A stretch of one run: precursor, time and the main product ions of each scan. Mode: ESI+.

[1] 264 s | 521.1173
[190.9981 ... 36 / 207.0313 ... 427 / 223.0633 ... 753 / 225.0439 ... 33 / 281.0511 ... 1000 / 297.0830 ... 119 / 299.0592 ... 107 / 503.1114 ... 106 / 521.1204 ... 289]

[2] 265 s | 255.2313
[134.9884 ... 222 / 154.0890 ... 327 / 171.0771 ... 439 / 196.1015 ... 240 / 213.0897 ... 346 / 213.1208 ... 981 / 219.2065 ... 215 / 237.1797 ... 365 / 238.1179 ... 244 / 255.2299 ... 1000]

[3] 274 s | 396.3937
[59.0631 ... 1000 / 101.0603 ... 71 / 295.1965 ... 80 / 303.3024 ... 89 / 313.1900 ... 47 / 321.3176 ... 77 / 338.3412 ... 615 / 378.3058 ... 47 / 379.2374 ... 90 / 396.3951 ... 743]

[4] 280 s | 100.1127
[53.0423 ... 66 / 55.0577 ... 994 / 58.0335 ... 122 / 58.0679 ... 145 / 83.0883 ... 946 / 100.1136 ... 1000]

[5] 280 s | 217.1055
[55.0591 ... 125 / 83.0429 ... 115 / 98.9775 ... 388 / 127.0801 ... 237 / 129.0685 ... 111 / 140.0612 ... 133 / 155.0851 ... 140 / 157.0164 ... 263 / 173.0807 ... 111 / 217.1052 ... 1000]

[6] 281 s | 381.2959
[154.9329 ... 108 / 172.9402 ... 142 / 216.9208 ... 101 / 216.9383 ... 54 / 260.9344 ... 59 / 260.9641 ... 59 / 280.1198 ... 91 / 280.1472 ... 61 / 322.1331 ... 65 / 381.2994 ... 1000]

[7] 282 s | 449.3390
[59.0625 ... 444 / 329.0183 ... 19 / 350.3505 ... 19 / 414.3188 ... 28 / 449.3358 ... 1000]

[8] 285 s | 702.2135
[223.0634 ... 145 / 266.9988 ... 135 / 281.0509 ... 198 / 341.0180 ... 305 / 355.0701 ... 639 / 371.1017 ... 591 / 429.0886 ... 464 / 445.1205 ... 432 / 667.1765 ... 143 / 702.2139 ... 1000]

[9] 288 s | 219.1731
[54.9883 ... 53 / 71.9530 ... 38 / 98.9756 ... 1000 / 158.9961 ... 89 / 159.0107 ... 35 / 159.0319 ... 319 / 159.0548 ... 52 / 177.0436 ... 37 / 203.1449 ... 165 / 219.1722 ... 743]

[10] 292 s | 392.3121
[149.0231 ... 1000 / 150.0259 ... 513 / 167.0332 ... 122 / 168.0367 ... 69 / 280.1621 ... 78]

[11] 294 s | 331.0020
[91.0547 ... 371 / 92.0608 ... 218 / 98.9844 ... 978 / 149.0231 ... 397 / 174.9902 ... 255 / 176.9888 ... 685 / 206.0876 ... 210 / 252.9982 ... 214 / 314.1451 ... 583 / 331.0020 ... 1000]

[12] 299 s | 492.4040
[102.1280 ... 1000 / 149.0230 ... 52 / 167.0296 ... 32 / 251.0419 ... 77 / 251.0602 ... 44 / 307.1131 ... 201 / 363.1709 ... 315 / 419.2336 ... 195 / 475.2961 ... 396 / 492.4034 ... 599]

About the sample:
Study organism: Homo sapiens
Dataset: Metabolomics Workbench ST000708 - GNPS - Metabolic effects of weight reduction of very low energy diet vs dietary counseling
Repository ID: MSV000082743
